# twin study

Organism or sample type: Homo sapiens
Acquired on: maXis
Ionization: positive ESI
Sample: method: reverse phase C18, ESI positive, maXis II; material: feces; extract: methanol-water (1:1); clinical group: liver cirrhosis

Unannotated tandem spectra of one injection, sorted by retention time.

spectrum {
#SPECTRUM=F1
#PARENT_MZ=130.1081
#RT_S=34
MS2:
[83.0478,84]
[85.0515,140]
[88.0846,129]
[97.9867,101]
[105.0442,164]
[113.0814,73]
[130.1090,999]
}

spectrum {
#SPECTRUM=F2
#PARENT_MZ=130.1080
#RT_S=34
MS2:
[85.0510,155]
[88.0662,52]
[88.0875,160]
[97.0251,44]
[117.0786,69]
[130.1077,999]
}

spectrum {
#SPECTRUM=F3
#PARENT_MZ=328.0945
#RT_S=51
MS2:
[87.1030,18]
[96.0814,30]
[124.0741,25]
[140.0683,26]
[141.0104,44]
[141.0742,26]
[142.0838,48]
[152.0242,22]
[169.0047,85]
[170.9983,23]
[200.0292,19]
[222.2423,18]
[282.0866,56]
[284.0957,34]
[285.2736,35]
[292.0802,18]
[297.1895,23]
[300.1841,18]
[308.0271,17]
[310.0858,108]
[312.0925,19]
[328.0952,999]
}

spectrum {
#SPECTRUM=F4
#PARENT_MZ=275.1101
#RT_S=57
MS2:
[120.0833,60]
[125.0195,62]
[139.1018,47]
[171.1091,60]
[176.0904,47]
[185.0843,49]
[186.0888,45]
[201.0932,62]
[211.1080,49]
[218.0634,51]
[232.9329,45]
[237.1149,71]
[237.9286,58]
[240.1470,49]
[249.0909,47]
[250.0093,51]
[251.1680,82]
[254.9971,60]
[258.1406,71]
[259.1498,56]
[263.1024,49]
[275.1114,999]
}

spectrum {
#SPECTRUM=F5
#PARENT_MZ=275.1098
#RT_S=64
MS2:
[119.0552,37]
[129.0984,55]
[131.0897,41]
[151.1121,42]
[186.0870,37]
[190.0526,47]
[192.9586,34]
[212.9580,49]
[218.1004,44]
[225.1686,79]
[226.0457,66]
[231.0662,52]
[238.0832,50]
[248.0674,36]
[253.1435,47]
[257.0909,41]
[257.1324,37]
[259.1081,58]
[272.1682,44]
[272.9880,141]
[273.0474,42]
[275.1081,999]
}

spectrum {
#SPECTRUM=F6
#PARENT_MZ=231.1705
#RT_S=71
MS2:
[86.0951,39]
[101.0623,64]
[132.1057,52]
[147.1094,71]
[152.0931,79]
[161.0696,59]
[177.0880,42]
[185.1655,52]
[188.0674,59]
[200.0872,81]
[201.0550,71]
[203.0302,54]
[206.8833,57]
[208.1257,64]
[209.1118,57]
[211.0238,69]
[211.1420,47]
[213.1362,44]
[219.1135,103]
[223.9734,49]
[229.1621,125]
[231.1716,999]
}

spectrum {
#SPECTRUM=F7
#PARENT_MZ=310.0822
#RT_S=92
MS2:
[96.0815,77]
[107.0442,77]
[133.0777,94]
[141.0041,202]
[143.0020,91]
[152.0089,74]
[152.0291,111]
[161.1364,108]
[165.1642,87]
[169.0039,178]
[178.0881,94]
[198.0314,360]
[198.0755,84]
[209.0788,101]
[217.0775,94]
[237.0022,77]
[238.0086,84]
[247.2493,87]
[263.2385,101]
[274.0927,77]
[282.0292,77]
[310.0850,999]
}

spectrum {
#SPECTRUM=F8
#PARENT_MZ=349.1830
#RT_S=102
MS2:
[114.0868,80]
[118.0614,92]
[122.0749,68]
[130.0820,65]
[131.0839,77]
[177.0404,46]
[178.1228,101]
[181.1199,71]
[198.0776,89]
[213.0744,46]
[222.0385,74]
[231.1223,58]
[237.0185,105]
[260.0143,71]
[280.0157,92]
[349.1857,999]
}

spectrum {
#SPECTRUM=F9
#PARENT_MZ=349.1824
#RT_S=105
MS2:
[95.0465,135]
[142.0865,127]
[167.0709,69]
[191.0783,116]
[201.0798,127]
[202.0905,100]
[239.9083,54]
[243.1562,85]
[267.0089,62]
[285.1475,89]
[349.1823,999]
}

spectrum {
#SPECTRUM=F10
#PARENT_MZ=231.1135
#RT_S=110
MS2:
[86.0957,43]
[87.0958,33]
[91.0535,43]
[93.0589,31]
[143.0780,76]
[144.0847,44]
[153.0588,38]
[158.0960,999]
[159.1005,39]
[162.0657,45]
[163.0312,46]
[164.1416,39]
[168.0622,36]
[168.0844,59]
[179.1097,36]
[185.1044,34]
[188.0698,206]
[188.0948,33]
[189.0719,38]
[214.0890,376]
[228.1070,51]
[231.1133,795]
}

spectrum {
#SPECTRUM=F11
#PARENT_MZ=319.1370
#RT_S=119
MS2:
[84.0820,102]
[86.0961,54]
[127.0778,56]
[159.1104,65]
[167.0273,41]
[171.1132,30]
[173.1278,133]
[184.0441,36]
[184.0758,30]
[201.1209,61]
[231.0658,25]
[239.0914,32]
[257.2453,43]
[261.0466,34]
[261.1335,39]
[277.0763,43]
[277.1269,32]
[287.1462,47]
[288.1178,52]
[301.1211,138]
[317.1226,56]
[319.1375,999]
}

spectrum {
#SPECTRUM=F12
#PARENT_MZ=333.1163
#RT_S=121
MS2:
[103.0634,112]
[149.0475,90]
[151.1839,126]
[166.0605,95]
[167.0679,135]
[185.1000,81]
[187.1456,63]
[194.1266,85]
[208.0184,108]
[252.0754,117]
[268.1299,112]
[275.1137,63]
[285.1843,59]
[294.0757,85]
[315.0166,72]
[331.1977,122]
[333.1137,999]
}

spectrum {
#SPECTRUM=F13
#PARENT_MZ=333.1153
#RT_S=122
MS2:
[97.0258,58]
[128.0683,87]
[132.1030,52]
[133.0623,48]
[144.0810,61]
[149.0582,119]
[177.0964,106]
[181.0520,81]
[188.1409,77]
[222.0624,52]
[245.1119,77]
[268.1347,55]
[271.1342,71]
[299.6795,90]
[312.1747,61]
[330.1631,61]
[331.1077,55]
[331.1881,64]
[333.1158,999]
}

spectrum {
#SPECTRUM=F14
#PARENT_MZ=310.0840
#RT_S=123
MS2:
[96.0417,38]
[103.0398,45]
[115.0099,60]
[121.0421,36]
[126.9850,33]
[140.0194,34]
[141.0090,132]
[142.0818,34]
[143.0047,55]
[152.0226,159]
[169.0063,163]
[170.0106,47]
[170.0362,160]
[198.0292,643]
[199.0378,53]
[200.0318,64]
[258.0581,43]
[264.0792,177]
[265.1258,87]
[266.0767,70]
[308.2090,40]
[310.0840,999]
}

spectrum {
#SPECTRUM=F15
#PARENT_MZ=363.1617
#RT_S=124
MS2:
[129.0982,61]
[169.0987,56]
[171.0770,46]
[204.0166,85]
[219.1128,56]
[233.9752,51]
[251.0835,51]
[255.1383,46]
[266.9210,51]
[271.0330,63]
[277.1209,56]
[296.9125,75]
[301.1247,44]
[305.1617,63]
[306.1546,46]
[327.0922,102]
[355.1676,36]
[363.1612,999]
}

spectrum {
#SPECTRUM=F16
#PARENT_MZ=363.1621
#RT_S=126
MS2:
[83.0169,70]
[88.0409,47]
[103.0556,61]
[126.0335,84]
[148.0369,78]
[161.0588,47]
[169.0618,61]
[173.0906,36]
[191.0358,67]
[192.9473,70]
[203.0777,73]
[234.0198,84]
[253.0526,84]
[255.1168,106]
[293.2452,64]
[301.1234,106]
[305.1610,226]
[305.1940,45]
[335.1174,59]
[347.1618,92]
[357.2358,39]
[363.1607,999]
}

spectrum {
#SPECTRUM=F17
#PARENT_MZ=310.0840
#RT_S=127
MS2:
[113.0937,161]
[115.0103,193]
[119.0556,232]
[125.0190,445]
[127.0069,284]
[129.0284,271]
[140.0282,438]
[141.0102,516]
[152.0241,574]
[154.0414,219]
[167.0531,193]
[169.0030,451]
[181.0843,226]
[198.0319,973]
[200.0305,509]
[207.1230,174]
[225.0769,722]
[233.0688,187]
[248.1584,258]
[264.0815,271]
[275.0943,567]
[310.0876,999]
}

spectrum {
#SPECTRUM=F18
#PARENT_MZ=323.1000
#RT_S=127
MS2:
[91.0571,106]
[101.0608,116]
[120.0769,92]
[132.0777,97]
[150.0539,116]
[153.0664,106]
[153.1614,120]
[180.1419,125]
[181.0956,92]
[182.1024,111]
[198.1044,97]
[215.0086,83]
[237.9504,111]
[243.0820,116]
[243.1552,130]
[262.0621,130]
[262.1222,153]
[263.1346,92]
[274.0829,92]
[276.1351,153]
[303.6752,97]
[323.1015,999]
}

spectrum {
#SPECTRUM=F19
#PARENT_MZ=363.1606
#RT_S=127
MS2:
[101.0713,101]
[114.0526,81]
[126.0445,63]
[130.0871,101]
[138.0938,72]
[155.0687,60]
[198.1242,78]
[221.1105,66]
[231.9991,66]
[232.0507,78]
[240.1414,63]
[245.0930,63]
[247.0544,60]
[248.0900,60]
[257.1552,54]
[280.0862,69]
[287.2061,57]
[296.9176,72]
[305.1532,149]
[312.1535,57]
[343.1767,66]
[363.1591,999]
}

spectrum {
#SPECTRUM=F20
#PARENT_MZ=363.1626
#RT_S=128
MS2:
[86.1006,46]
[103.0336,39]
[127.0327,56]
[128.0648,66]
[129.1003,48]
[140.0275,54]
[173.0773,42]
[181.0977,42]
[186.0467,83]
[207.0521,64]
[244.9099,50]
[255.0703,44]
[259.0953,50]
[283.1118,39]
[305.1560,135]
[315.1262,37]
[331.1589,69]
[341.2363,52]
[361.0444,44]
[361.1503,71]
[361.1953,37]
[363.1613,999]
}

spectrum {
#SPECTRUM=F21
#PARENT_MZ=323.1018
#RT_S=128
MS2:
[84.0788,119]
[127.0917,137]
[134.0574,87]
[150.0528,92]
[151.0879,92]
[152.0157,92]
[152.1315,147]
[165.0695,142]
[168.0057,151]
[178.1239,124]
[187.1310,105]
[201.0385,82]
[206.9887,119]
[220.1032,96]
[239.1240,119]
[245.1372,101]
[273.0550,92]
[288.1302,151]
[314.1922,192]
[321.1746,110]
[321.2352,147]
[323.1008,999]
}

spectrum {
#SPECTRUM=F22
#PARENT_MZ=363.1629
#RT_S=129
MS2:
[145.0327,52]
[145.0607,65]
[160.9720,59]
[161.0635,61]
[163.0404,56]
[176.0828,50]
[176.1021,61]
[179.1133,65]
[182.0793,61]
[203.0122,50]
[228.0986,50]
[229.1238,54]
[233.1181,52]
[240.0972,56]
[245.1124,63]
[251.0855,65]
[265.0363,68]
[267.0952,50]
[316.0880,70]
[345.0893,72]
[347.1188,70]
[363.1636,999]
}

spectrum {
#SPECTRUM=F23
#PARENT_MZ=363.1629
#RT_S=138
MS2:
[84.0785,19]
[127.0273,19]
[158.0920,21]
[202.1427,19]
[210.0877,31]
[211.1120,22]
[240.0604,20]
[244.0477,19]
[253.1328,19]
[254.1648,21]
[263.1614,21]
[289.1639,21]
[294.1211,19]
[294.8517,18]
[303.1687,25]
[305.1594,80]
[306.1595,21]
[307.1053,25]
[330.1021,34]
[345.2200,27]
[354.6565,24]
[363.1635,999]
}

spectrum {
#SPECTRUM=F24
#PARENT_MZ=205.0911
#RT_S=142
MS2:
[95.0731,13]
[100.0245,15]
[100.9882,27]
[112.0283,16]
[117.0380,49]
[122.0402,13]
[123.0681,22]
[135.0482,16]
[138.0258,15]
[139.0498,85]
[145.0171,20]
[148.0599,27]
[155.0631,21]
[157.0108,13]
[161.0653,168]
[163.0275,58]
[181.0511,21]
[183.0779,115]
[184.0893,16]
[188.0276,12]
[189.0468,40]
[205.0904,999]
}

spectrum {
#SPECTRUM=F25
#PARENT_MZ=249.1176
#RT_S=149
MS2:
[89.0590,16]
[119.0032,20]
[126.0431,56]
[133.0065,20]
[139.0482,21]
[145.0181,40]
[148.0533,22]
[161.0098,29]
[161.0649,114]
[163.0272,69]
[167.0626,15]
[174.0717,33]
[181.0363,56]
[183.0783,51]
[187.0287,19]
[189.0445,60]
[199.0527,15]
[205.0892,31]
[207.0539,70]
[227.1039,56]
[233.0728,35]
[249.1176,999]
}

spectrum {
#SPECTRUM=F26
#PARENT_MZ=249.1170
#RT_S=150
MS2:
[89.0592,13]
[100.9887,28]
[115.0059,11]
[126.0425,36]
[137.0104,25]
[139.0519,19]
[145.0151,41]
[152.0617,14]
[161.0644,41]
[163.0261,77]
[181.0385,83]
[183.0759,25]
[189.0407,31]
[193.0815,14]
[205.0426,11]
[205.0899,19]
[207.0561,122]
[208.0552,16]
[221.0932,13]
[227.1023,52]
[233.0737,32]
[249.1171,999]
}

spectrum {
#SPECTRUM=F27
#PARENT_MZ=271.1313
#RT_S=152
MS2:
[91.0306,13]
[100.9897,31]
[119.0011,14]
[126.0418,18]
[139.0489,25]
[145.0162,37]
[161.0652,54]
[163.0285,111]
[174.0780,18]
[181.0395,70]
[183.0789,28]
[189.0466,38]
[191.0456,16]
[207.0535,131]
[215.0595,12]
[221.0923,16]
[225.0630,18]
[233.0732,61]
[249.1236,59]
[251.0836,94]
[269.1972,25]
[271.1299,999]
}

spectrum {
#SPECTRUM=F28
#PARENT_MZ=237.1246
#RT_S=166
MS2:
[80.0556,150]
[109.0771,154]
[116.0486,530]
[117.0536,230]
[121.0770,150]
[122.0611,154]
[151.0596,247]
[157.0734,206]
[172.0836,146]
[173.1054,235]
[175.0905,166]
[176.0802,299]
[177.1148,886]
[184.0891,142]
[200.0817,368]
[201.0826,150]
[201.1096,170]
[202.0891,999]
[203.0952,643]
[205.1073,320]
[213.0846,178]
[229.1126,485]
}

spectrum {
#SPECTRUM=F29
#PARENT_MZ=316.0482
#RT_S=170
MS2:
[110.0728,78]
[113.0140,236]
[125.0158,370]
[127.0106,85]
[140.0265,99]
[141.0092,639]
[143.0040,148]
[148.0760,97]
[152.0253,855]
[154.0237,133]
[155.0847,75]
[166.0841,97]
[169.0046,953]
[170.0094,110]
[170.0363,216]
[171.0023,178]
[171.0371,83]
[189.0717,77]
[198.0314,999]
[199.0339,211]
[200.0290,408]
[216.0858,80]
}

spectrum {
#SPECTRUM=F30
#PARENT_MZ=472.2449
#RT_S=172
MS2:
[108.0417,46]
[120.0790,65]
[121.0878,73]
[124.0760,126]
[138.0913,84]
[140.0687,32]
[168.0664,99]
[180.1012,999]
[181.1047,90]
[303.1711,329]
[304.1740,49]
[345.1463,93]
[346.1487,35]
[347.1598,429]
[348.1625,78]
[472.2410,115]
}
